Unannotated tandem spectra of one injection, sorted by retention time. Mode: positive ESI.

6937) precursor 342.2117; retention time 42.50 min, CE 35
# ABUNDANT (above 25% of base peak)
163.107, 324.401
# LESS ABUNDANT (5-25%)
332.981, 268.081, 323.394, 134.997, 207.101
# LOW ABUNDANCE (below 5%)
296.321, 106.944, 179.056

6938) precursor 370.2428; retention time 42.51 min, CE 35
# ABUNDANT (above 25% of base peak)
163.050, 208.178, 192.981
# LESS ABUNDANT (5-25%)
194.079, 235.088, 214.958, 352.172, 333.181, 351.052, 334.173
# LOW ABUNDANCE (below 5%)
236.020, 177.095, 215.979, 361.033

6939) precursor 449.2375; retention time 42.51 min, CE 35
# ABUNDANT (above 25% of base peak)
431.189, 405.197, 287.260, 430.312, 358.210, 286.273
# LESS ABUNDANT (5-25%)
251.199, 413.347, 440.084, 412.416, 432.056, 269.097, 233.121, 317.051

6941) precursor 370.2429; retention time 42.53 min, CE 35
# ABUNDANT (above 25% of base peak)
163.082
# LESS ABUNDANT (5-25%)
193.007, 194.014, 208.129, 352.180, 351.187, 214.950, 360.696, 334.234, 235.141, 236.068
# LOW ABUNDANCE (below 5%)
333.260

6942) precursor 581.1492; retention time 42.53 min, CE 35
# ABUNDANT (above 25% of base peak)
287.068, 449.089
# LOW ABUNDANCE (below 5%)
419.292

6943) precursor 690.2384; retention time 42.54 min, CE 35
# ABUNDANT (above 25% of base peak)
421.270, 420.265, 270.155, 271.204, 559.392, 541.312, 258.186
# LESS ABUNDANT (5-25%)
288.209, 422.372, 272.167, 560.452, 402.331, 240.163, 403.344

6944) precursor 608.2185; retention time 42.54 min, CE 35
# ABUNDANT (above 25% of base peak)
591.310, 393.015, 205.031, 247.175, 289.030, 428.836
# LESS ABUNDANT (5-25%)
590.537, 410.792, 589.389, 422.347, 271.161, 181.045, 375.035, 231.171

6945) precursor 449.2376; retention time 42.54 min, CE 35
# ABUNDANT (above 25% of base peak)
431.214, 405.143, 287.069, 430.268
# LESS ABUNDANT (5-25%)
358.252, 269.020, 359.251, 413.269, 432.118, 251.167, 317.191, 418.758, 361.315, 213.165

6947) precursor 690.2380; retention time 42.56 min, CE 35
# ABUNDANT (above 25% of base peak)
270.171, 271.133, 421.238, 420.259, 559.299, 541.275, 288.126, 272.208
# LESS ABUNDANT (5-25%)
289.258, 403.264, 385.250, 422.249, 402.172, 542.332

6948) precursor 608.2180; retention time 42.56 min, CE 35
# ABUNDANT (above 25% of base peak)
591.320, 393.136, 205.111, 247.169, 289.160, 428.973, 374.934
# LESS ABUNDANT (5-25%)
411.202, 271.104, 590.350, 181.075, 431.178, 589.340, 422.345

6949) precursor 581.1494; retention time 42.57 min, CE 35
# ABUNDANT (above 25% of base peak)
287.133, 449.060

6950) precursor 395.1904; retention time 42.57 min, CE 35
# ABUNDANT (above 25% of base peak)
377.262
# LESS ABUNDANT (5-25%)
376.356, 359.047, 349.346, 372.166, 233.158, 351.283, 248.978, 291.269, 187.093, 350.342, 147.013, 357.949, 231.111

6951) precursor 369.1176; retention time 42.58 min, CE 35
# ABUNDANT (above 25% of base peak)
193.161, 235.050, 214.972
# LESS ABUNDANT (5-25%)
333.119, 351.223, 277.048, 168.983, 197.002, 177.077
# LOW ABUNDANCE (below 5%)
305.185, 350.393, 233.076, 140.972, 137.022

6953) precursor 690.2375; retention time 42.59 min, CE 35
# ABUNDANT (above 25% of base peak)
270.179, 271.099, 421.229, 559.238, 420.249, 541.310
# LESS ABUNDANT (5-25%)
288.210, 272.154, 403.277, 422.377, 402.275, 289.170, 385.173, 542.371

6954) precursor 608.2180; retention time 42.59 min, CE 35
# ABUNDANT (above 25% of base peak)
591.291, 393.134, 205.089, 428.999, 247.215, 289.170, 411.086
# LESS ABUNDANT (5-25%)
271.009, 375.086, 181.119, 590.389, 428.307, 231.058, 392.426

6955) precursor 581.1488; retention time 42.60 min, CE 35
# ABUNDANT (above 25% of base peak)
287.103, 449.122
# LOW ABUNDANCE (below 5%)
419.093

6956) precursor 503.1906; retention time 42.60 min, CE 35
# ABUNDANT (above 25% of base peak)
371.256, 485.325, 335.224, 323.134
# LESS ABUNDANT (5-25%)
341.077, 382.300, 459.359, 457.336, 291.316, 317.123, 473.456, 275.313, 445.311, 374.421

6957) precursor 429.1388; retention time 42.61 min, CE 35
# ABUNDANT (above 25% of base peak)
411.213, 410.384, 393.180, 289.198, 205.045, 247.090
# LESS ABUNDANT (5-25%)
385.217, 290.027, 392.321, 271.193, 375.030, 369.336, 272.114, 419.858

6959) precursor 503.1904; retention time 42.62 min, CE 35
# ABUNDANT (above 25% of base peak)
371.249, 485.219, 323.200, 484.144, 473.316, 416.132
# LESS ABUNDANT (5-25%)
474.401, 406.948, 459.276, 437.278, 335.163, 353.210, 488.358, 441.378

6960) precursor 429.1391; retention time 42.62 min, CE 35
# ABUNDANT (above 25% of base peak)
411.213, 393.133, 410.459, 289.069, 205.043, 247.165, 385.259, 392.382
# LESS ABUNDANT (5-25%)
369.266, 383.066, 180.997, 290.164, 384.409, 223.000

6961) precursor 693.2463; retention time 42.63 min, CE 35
# ABUNDANT (above 25% of base peak)
270.155, 271.161, 422.256, 272.151, 560.310, 542.293, 421.247, 420.242
# LESS ABUNDANT (5-25%)
288.167, 289.153, 541.208, 559.341, 385.290, 290.216

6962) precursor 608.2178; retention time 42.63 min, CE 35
# ABUNDANT (above 25% of base peak)
591.380, 393.078
# LESS ABUNDANT (5-25%)
247.221, 205.061, 590.585, 271.194, 374.860, 289.096, 429.084, 428.086, 181.047, 433.302, 565.301, 572.621

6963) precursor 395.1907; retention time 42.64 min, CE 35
# ABUNDANT (above 25% of base peak)
377.136
# LESS ABUNDANT (5-25%)
291.289, 288.986, 359.201, 351.399, 337.126, 367.279, 147.126, 372.230, 349.021, 263.193, 352.127, 233.029, 306.999

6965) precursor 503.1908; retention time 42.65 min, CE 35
# ABUNDANT (above 25% of base peak)
371.226, 485.225, 323.240, 341.324
# LESS ABUNDANT (5-25%)
317.048, 475.382, 311.177, 484.345, 351.742, 377.135, 285.061, 487.051, 468.326, 412.448

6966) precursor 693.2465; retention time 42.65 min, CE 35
# ABUNDANT (above 25% of base peak)
270.163, 271.164, 560.329, 272.159, 422.295, 421.261, 542.305, 420.279, 559.551
# LESS ABUNDANT (5-25%)
288.199, 289.212, 541.302, 404.334, 290.289

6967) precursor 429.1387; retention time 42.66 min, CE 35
# ABUNDANT (above 25% of base peak)
392.913, 411.213, 410.259, 205.074, 247.160, 289.056, 181.035
# LESS ABUNDANT (5-25%)
385.192, 419.790, 375.244, 189.058, 384.260, 367.343, 307.119

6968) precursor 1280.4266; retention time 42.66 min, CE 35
# ABUNDANT (above 25% of base peak)
1263.998, 1250.453, 599.231, 617.275, 901.488

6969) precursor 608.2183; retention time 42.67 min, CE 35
# ABUNDANT (above 25% of base peak)
591.376, 393.149, 205.022, 289.118, 428.708, 247.196, 271.134
# LESS ABUNDANT (5-25%)
374.931, 590.754, 411.188, 181.000, 446.103, 230.974, 410.499

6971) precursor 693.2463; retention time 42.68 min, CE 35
# ABUNDANT (above 25% of base peak)
270.189, 271.177, 272.128, 560.313, 422.325, 542.319, 421.264, 420.400, 541.361
# LESS ABUNDANT (5-25%)
288.219, 674.326, 273.237, 289.260, 386.285

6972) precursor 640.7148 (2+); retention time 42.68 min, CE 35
# ABUNDANT (above 25% of base peak)
622.490, 301.355, 579.508, 302.089
# LESS ABUNDANT (5-25%)
478.292, 595.510, 507.490, 313.279, 552.337, 597.449, 477.288, 432.560, 623.454, 613.297

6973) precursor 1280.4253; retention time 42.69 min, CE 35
# ABUNDANT (above 25% of base peak)
1137.519, 1193.310, 1261.648, 856.025, 1165.956, 618.426, 1122.880, 491.165, 1058.384
# LESS ABUNDANT (5-25%)
690.356

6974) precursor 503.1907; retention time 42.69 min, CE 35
# ABUNDANT (above 25% of base peak)
324.230, 312.148, 468.291
# LESS ABUNDANT (5-25%)
323.230, 485.440, 442.401, 494.828, 486.176, 476.383, 320.285, 298.252, 481.271, 451.054, 371.990

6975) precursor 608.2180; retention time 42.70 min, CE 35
# ABUNDANT (above 25% of base peak)
591.244, 289.161, 393.048, 428.868, 205.069, 247.171
# LESS ABUNDANT (5-25%)
271.064, 375.037, 565.370, 411.107, 446.092, 389.438, 564.345, 181.012

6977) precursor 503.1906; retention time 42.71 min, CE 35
# ABUNDANT (above 25% of base peak)
486.432, 324.234, 476.499
# LESS ABUNDANT (5-25%)
389.376, 312.269, 323.331, 474.433, 341.928, 292.356, 335.176, 495.802, 448.291, 372.357, 417.311

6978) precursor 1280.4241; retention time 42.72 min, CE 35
# ABUNDANT (above 25% of base peak)
1221.194, 1194.725, 1086.061, 1252.948
# LESS ABUNDANT (5-25%)
1262.596

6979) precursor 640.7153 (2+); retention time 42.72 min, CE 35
# ABUNDANT (above 25% of base peak)
621.960, 301.024, 622.684, 302.198, 420.206, 596.706, 554.202
# LESS ABUNDANT (5-25%)
623.464, 469.236, 450.534, 478.576, 368.359, 477.306, 471.240

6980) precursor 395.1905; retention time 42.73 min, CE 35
# ABUNDANT (above 25% of base peak)
377.147, 351.111, 291.248, 349.209
# LESS ABUNDANT (5-25%)
356.969, 386.374, 147.126, 273.048, 367.306, 293.281, 378.463, 332.959, 309.112, 281.010

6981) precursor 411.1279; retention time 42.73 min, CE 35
# ABUNDANT (above 25% of base peak)
393.180, 289.244
# LESS ABUNDANT (5-25%)
193.142, 392.349, 307.094, 291.243, 247.065, 271.139, 367.303, 375.261, 205.042, 261.120, 351.103, 249.209

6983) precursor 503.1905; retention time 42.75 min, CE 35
# ABUNDANT (above 25% of base peak)
324.147, 322.981, 312.302
# LESS ABUNDANT (5-25%)
342.245, 485.734, 161.006, 418.144, 179.968, 486.577, 375.279, 341.155, 371.239, 292.317, 494.913

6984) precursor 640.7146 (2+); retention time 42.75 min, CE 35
# ABUNDANT (above 25% of base peak)
622.452, 302.100, 301.181
# LESS ABUNDANT (5-25%)
604.379, 286.049, 575.998, 596.597, 464.206, 331.357, 609.340, 613.697, 574.581, 463.433, 479.565

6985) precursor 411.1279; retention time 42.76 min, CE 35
# ABUNDANT (above 25% of base peak)
393.138, 289.074, 193.143
# LESS ABUNDANT (5-25%)
375.089, 307.031, 392.436, 271.183, 205.112, 393.942, 246.997, 401.495, 232.995, 367.167
# LOW ABUNDANCE (below 5%)
402.433

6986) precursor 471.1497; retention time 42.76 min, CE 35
# ABUNDANT (above 25% of base peak)
453.150, 452.292, 427.359, 320.726
# LESS ABUNDANT (5-25%)
309.243, 338.865, 265.154, 425.339, 308.163, 289.143, 426.349, 439.203, 367.220, 434.275

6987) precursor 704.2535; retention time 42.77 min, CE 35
# ABUNDANT (above 25% of base peak)
434.273, 572.397
# LESS ABUNDANT (5-25%)
302.268, 284.132, 271.189, 554.384, 416.360, 260.126
# LOW ABUNDANCE (below 5%)
398.272, 266.212

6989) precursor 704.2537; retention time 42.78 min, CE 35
# ABUNDANT (above 25% of base peak)
434.264, 572.276
# LESS ABUNDANT (5-25%)
284.206, 302.314, 554.379, 271.083, 416.301
# LOW ABUNDANCE (below 5%)
686.340, 266.203

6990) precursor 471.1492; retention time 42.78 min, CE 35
# ABUNDANT (above 25% of base peak)
452.306, 453.240, 427.268, 425.203, 321.180, 265.208, 289.149, 320.395
# LESS ABUNDANT (5-25%)
389.745, 426.181, 454.351, 435.399, 309.262, 339.089

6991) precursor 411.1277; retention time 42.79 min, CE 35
# ABUNDANT (above 25% of base peak)
392.989, 289.124
# LESS ABUNDANT (5-25%)
193.127, 306.959, 375.235, 247.134, 270.962, 205.018, 291.129, 249.187
# LOW ABUNDANCE (below 5%)
367.362, 337.326, 383.335, 394.141

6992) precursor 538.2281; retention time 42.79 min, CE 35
# ABUNDANT (above 25% of base peak)
502.934, 341.082
# LESS ABUNDANT (5-25%)
311.113, 323.137, 358.878

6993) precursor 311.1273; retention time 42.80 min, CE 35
# ABUNDANT (above 25% of base peak)
279.087
# LESS ABUNDANT (5-25%)
296.133, 187.092, 251.149, 247.149
# LOW ABUNDANCE (below 5%)
137.091, 283.141, 161.028, 281.212, 280.196

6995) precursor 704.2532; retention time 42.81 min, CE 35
# ABUNDANT (above 25% of base peak)
434.310, 572.350, 302.191, 284.285
# LESS ABUNDANT (5-25%)
271.056, 416.336, 554.374, 260.276, 398.262
# LOW ABUNDANCE (below 5%)
686.297, 266.098

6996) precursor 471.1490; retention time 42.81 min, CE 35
# ABUNDANT (above 25% of base peak)
453.301, 452.229, 427.157, 338.861, 321.364, 435.343
# LESS ABUNDANT (5-25%)
425.128, 309.160, 426.379, 424.405, 272.148, 434.230, 273.131, 347.259

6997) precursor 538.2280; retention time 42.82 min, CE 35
# ABUNDANT (above 25% of base peak)
502.988, 341.003, 311.132
# LESS ABUNDANT (5-25%)
323.220, 358.877
# LOW ABUNDANCE (below 5%)
329.079

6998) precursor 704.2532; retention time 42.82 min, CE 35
# ABUNDANT (above 25% of base peak)
434.284, 572.336, 435.277
# LESS ABUNDANT (5-25%)
284.170, 302.274, 573.373, 271.124, 554.346, 555.401, 260.135, 285.166, 416.291
# LOW ABUNDANCE (below 5%)
272.176, 686.445

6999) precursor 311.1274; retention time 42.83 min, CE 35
# ABUNDANT (above 25% of base peak)
279.107
# LESS ABUNDANT (5-25%)
296.121, 187.031, 251.182, 247.077, 137.063
# LOW ABUNDANCE (below 5%)
281.109, 283.168

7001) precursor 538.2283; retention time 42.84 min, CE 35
# ABUNDANT (above 25% of base peak)
503.020, 341.061, 311.123, 323.202
# LESS ABUNDANT (5-25%)
502.384, 359.082
# LOW ABUNDANCE (below 5%)
520.298, 329.137

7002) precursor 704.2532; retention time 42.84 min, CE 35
# ABUNDANT (above 25% of base peak)
434.274, 435.317
# LESS ABUNDANT (5-25%)
572.267, 284.145, 302.147, 573.386, 271.069, 554.285, 416.310, 285.156
# LOW ABUNDANCE (below 5%)
555.387, 303.143, 398.282, 260.074

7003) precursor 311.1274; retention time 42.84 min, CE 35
# ABUNDANT (above 25% of base peak)
279.100
# LESS ABUNDANT (5-25%)
296.128, 187.089, 251.122, 247.127
# LOW ABUNDANCE (below 5%)
137.021, 283.099, 281.104, 161.010

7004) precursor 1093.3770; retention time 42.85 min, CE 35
# ABUNDANT (above 25% of base peak)
1074.071, 882.999, 1074.707, 845.307, 1048.946, 802.104, 678.333, 774.317, 731.646, 1045.474, 936.266, 844.411
# LESS ABUNDANT (5-25%)
583.336, 768.834

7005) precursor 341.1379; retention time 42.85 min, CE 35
# ABUNDANT (above 25% of base peak)
137.011, 323.152, 175.125
# LESS ABUNDANT (5-25%)
161.026, 311.240, 322.125, 217.113, 313.278, 309.239, 291.294, 179.112, 146.931
# LOW ABUNDANCE (below 5%)
187.063, 277.221

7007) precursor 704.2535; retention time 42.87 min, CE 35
# ABUNDANT (above 25% of base peak)
434.302, 572.305, 284.222
# LESS ABUNDANT (5-25%)
302.215, 435.380, 271.031, 554.346, 416.338, 573.404
# LOW ABUNDANCE (below 5%)
555.353, 398.193, 260.319, 285.148

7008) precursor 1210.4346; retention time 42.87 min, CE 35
# ABUNDANT (above 25% of base peak)
1078.648, 1151.914, 991.692, 958.230, 864.504, 1166.679, 1068.430, 1048.495, 1175.382
# LESS ABUNDANT (5-25%)
929.829

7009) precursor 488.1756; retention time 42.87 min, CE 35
# ABUNDANT (above 25% of base peak)
306.874, 470.775, 469.282, 470.160, 288.939, 335.167
# LESS ABUNDANT (5-25%)
162.950, 333.194, 311.159, 326.313, 443.091, 421.964, 355.397, 324.146

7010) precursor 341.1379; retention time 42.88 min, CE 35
# ABUNDANT (above 25% of base peak)
136.925, 175.061, 323.269, 291.069, 161.086
# LESS ABUNDANT (5-25%)
311.171, 313.283, 295.359, 326.040, 217.120, 308.873, 297.128, 179.108, 307.069

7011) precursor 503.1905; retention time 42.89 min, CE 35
# ABUNDANT (above 25% of base peak)
487.519, 341.234, 335.302, 475.770, 297.236
# LESS ABUNDANT (5-25%)
456.998, 257.945, 312.989, 454.132, 174.895, 476.514, 312.319, 325.029, 295.196

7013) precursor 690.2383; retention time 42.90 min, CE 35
# ABUNDANT (above 25% of base peak)
270.160, 420.260, 540.307, 558.280
# LESS ABUNDANT (5-25%)
288.173, 384.298, 402.232, 271.073, 457.233, 252.165
# LOW ABUNDANCE (below 5%)
379.093, 672.429, 272.126, 246.231

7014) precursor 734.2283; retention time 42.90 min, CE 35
# ABUNDANT (above 25% of base peak)
602.292, 332.261
# LESS ABUNDANT (5-25%)
314.245, 464.238, 410.291, 584.233, 428.323, 271.126
# LOW ABUNDANCE (below 5%)
296.240, 313.300, 446.330

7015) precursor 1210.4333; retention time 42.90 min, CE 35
# ABUNDANT (above 25% of base peak)
1048.917, 872.665, 1123.636, 1058.234, 724.532, 907.744, 1174.568, 838.338, 1166.530, 1016.562
# LESS ABUNDANT (5-25%)
572.292, 1032.407, 1078.649, 836.639

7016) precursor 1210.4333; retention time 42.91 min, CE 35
# ABUNDANT (above 25% of base peak)
1167.809, 1037.004, 743.429, 1193.414, 1194.802, 933.655, 800.322
# LESS ABUNDANT (5-25%)
1049.406, 1127.838, 482.295, 1035.547, 1165.769

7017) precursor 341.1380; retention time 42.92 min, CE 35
# ABUNDANT (above 25% of base peak)
323.132, 175.068, 136.969
# LESS ABUNDANT (5-25%)
313.152, 160.992, 177.014, 217.148, 299.238, 311.220, 291.295, 187.034, 305.200, 259.102, 297.289

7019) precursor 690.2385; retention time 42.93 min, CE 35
# ABUNDANT (above 25% of base peak)
270.147, 420.305, 540.325, 558.332, 384.250, 288.245
# LESS ABUNDANT (5-25%)
402.284, 271.055, 252.234, 457.145
# LOW ABUNDANCE (below 5%)
313.251

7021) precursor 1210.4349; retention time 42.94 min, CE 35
# ABUNDANT (above 25% of base peak)
1090.454, 1019.622, 1024.622, 856.970, 842.332
# LESS ABUNDANT (5-25%)
1160.402, 816.273, 1048.651

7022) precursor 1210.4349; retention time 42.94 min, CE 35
# ABUNDANT (above 25% of base peak)
1194.923, 829.529, 1061.416, 949.711, 1080.757
# LESS ABUNDANT (5-25%)
843.555, 469.995, 946.906, 1073.966, 735.369, 831.689, 1030.461, 1079.858, 905.481

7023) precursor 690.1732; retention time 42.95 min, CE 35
# ABUNDANT (above 25% of base peak)
270.157, 420.246, 540.319, 558.340
# LESS ABUNDANT (5-25%)
288.257, 384.328, 402.308, 252.156, 271.137, 379.177, 457.193, 272.183, 672.421
# LOW ABUNDANCE (below 5%)
246.248

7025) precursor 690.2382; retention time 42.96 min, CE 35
# ABUNDANT (above 25% of base peak)
270.161, 420.260, 540.272, 558.266
# LESS ABUNDANT (5-25%)
288.318, 402.206, 384.249, 271.131, 379.142, 252.210
# LOW ABUNDANCE (below 5%)
457.242, 246.116, 672.206, 475.317

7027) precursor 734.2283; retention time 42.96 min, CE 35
# ABUNDANT (above 25% of base peak)
602.253, 603.306, 332.234
# LESS ABUNDANT (5-25%)
464.259, 314.170, 410.196, 296.167, 446.221, 428.269, 271.048
# LOW ABUNDANCE (below 5%)
465.318, 333.271, 584.242, 315.147

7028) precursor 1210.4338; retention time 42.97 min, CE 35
# ABUNDANT (above 25% of base peak)
1186.308, 1049.584, 1078.661, 1187.900, 1193.233, 500.571, 1167.874
# LESS ABUNDANT (5-25%)
801.568, 941.556, 980.427, 591.292, 583.431, 1048.036, 811.524

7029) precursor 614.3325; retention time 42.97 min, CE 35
# ABUNDANT (above 25% of base peak)
570.309
# LESS ABUNDANT (5-25%)
596.027, 452.380, 569.260, 548.314, 451.088, 408.042, 482.424, 485.368, 364.243, 597.148, 602.214, 365.201, 517.675

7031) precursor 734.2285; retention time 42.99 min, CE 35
# ABUNDANT (above 25% of base peak)
602.290, 603.358, 332.168, 314.099
# LESS ABUNDANT (5-25%)
464.270, 410.202, 296.074, 465.278, 271.083, 333.242, 428.175, 446.191, 584.150, 315.118

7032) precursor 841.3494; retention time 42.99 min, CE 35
# ABUNDANT (above 25% of base peak)
809.362, 647.402, 679.309, 684.282, 652.273
# LESS ABUNDANT (5-25%)
626.500, 791.420, 670.122, 603.399, 522.340
# LOW ABUNDANCE (below 5%)
629.287, 464.390, 643.232, 490.310

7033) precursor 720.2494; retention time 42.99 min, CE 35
# ABUNDANT (above 25% of base peak)
270.147, 420.316, 588.367, 570.312
# LESS ABUNDANT (5-25%)
288.184, 402.191, 301.171, 384.280, 702.457, 487.102, 409.287, 252.184
# LOW ABUNDANCE (below 5%)
246.261, 258.147

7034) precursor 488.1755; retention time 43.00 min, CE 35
# ABUNDANT (above 25% of base peak)
306.986, 335.211, 288.971, 163.023, 469.388
# LESS ABUNDANT (5-25%)
306.352, 326.238, 455.448, 355.165, 428.198, 414.919, 460.315, 429.277, 443.436

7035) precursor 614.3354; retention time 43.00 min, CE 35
# ABUNDANT (above 25% of base peak)
570.396, 547.897, 596.304
# LESS ABUNDANT (5-25%)
451.960, 595.355, 592.880, 569.376, 366.009, 484.105, 598.388, 408.248, 452.778, 538.604, 481.061

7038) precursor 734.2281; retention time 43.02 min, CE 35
# ABUNDANT (above 25% of base peak)
602.277, 332.173, 603.272
# LESS ABUNDANT (5-25%)
314.170, 464.253, 410.205, 296.147, 271.091, 446.195, 428.223, 584.204
# LOW ABUNDANCE (below 5%)
465.232, 333.227, 688.220

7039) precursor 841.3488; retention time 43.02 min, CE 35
# ABUNDANT (above 25% of base peak)
809.305, 647.369, 679.276, 684.418, 652.326
# LESS ABUNDANT (5-25%)
626.356, 791.372, 670.152, 629.386, 522.284
# LOW ABUNDANCE (below 5%)
643.332, 490.291, 603.340, 464.287

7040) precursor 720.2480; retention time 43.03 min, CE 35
# ABUNDANT (above 25% of base peak)
270.161, 420.275, 570.346, 588.354, 288.214
# LESS ABUNDANT (5-25%)
402.292, 301.159, 384.249, 409.168, 487.245, 252.197
# LOW ABUNDANCE (below 5%)
246.158, 702.366, 505.248

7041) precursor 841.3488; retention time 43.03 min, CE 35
# ABUNDANT (above 25% of base peak)
809.367, 647.353, 684.311, 679.295, 652.327
# LESS ABUNDANT (5-25%)
810.350, 626.357, 791.377, 648.391, 670.238, 680.340, 685.287, 522.312, 653.394

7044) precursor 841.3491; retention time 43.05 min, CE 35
# ABUNDANT (above 25% of base peak)
809.339, 647.298, 684.272, 679.257, 652.334
# LESS ABUNDANT (5-25%)
626.357, 791.405, 670.121, 629.286, 522.200
# LOW ABUNDANCE (below 5%)
643.338, 490.340, 464.417, 603.267

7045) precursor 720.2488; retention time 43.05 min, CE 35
# ABUNDANT (above 25% of base peak)
270.118, 420.330, 570.353, 588.318
# LESS ABUNDANT (5-25%)
288.278, 301.121, 402.200, 384.272, 409.158, 252.135
# LOW ABUNDANCE (below 5%)
702.459, 487.259, 469.372, 343.152

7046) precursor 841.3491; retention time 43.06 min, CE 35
# ABUNDANT (above 25% of base peak)
809.360, 647.304, 679.256, 684.286, 810.358
# LESS ABUNDANT (5-25%)
652.316, 626.318, 648.364, 791.351, 670.190, 680.366, 685.374, 653.429, 522.248

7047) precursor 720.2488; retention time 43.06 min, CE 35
# ABUNDANT (above 25% of base peak)
270.162, 420.253, 588.336, 570.277
# LESS ABUNDANT (5-25%)
288.154, 301.118, 402.240, 384.211, 271.204, 487.197, 702.360, 589.408, 571.372, 409.224

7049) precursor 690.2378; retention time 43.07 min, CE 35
# ABUNDANT (above 25% of base peak)
270.174, 420.284, 558.266, 540.238, 271.059
# LESS ABUNDANT (5-25%)
288.179, 402.304, 384.206, 421.370, 559.374, 541.303, 252.136, 379.157, 272.198

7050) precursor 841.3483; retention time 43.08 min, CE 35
# ABUNDANT (above 25% of base peak)
809.360, 647.356, 679.296, 684.258
# LESS ABUNDANT (5-25%)
652.340, 626.367, 810.440, 670.176, 791.368
# LOW ABUNDANCE (below 5%)
648.472, 629.247, 643.286, 603.374, 522.284

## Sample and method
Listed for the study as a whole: Petroselinum crispum, blank sample
MS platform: LTQ-FT (Thermo Fisher Scientific)
Run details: cultivar: Paramount; treatment: cultivation shelf grown; organism: Petroselinum crispum; tissue: shoot
Study: LC-MS analysis of parsley
Repository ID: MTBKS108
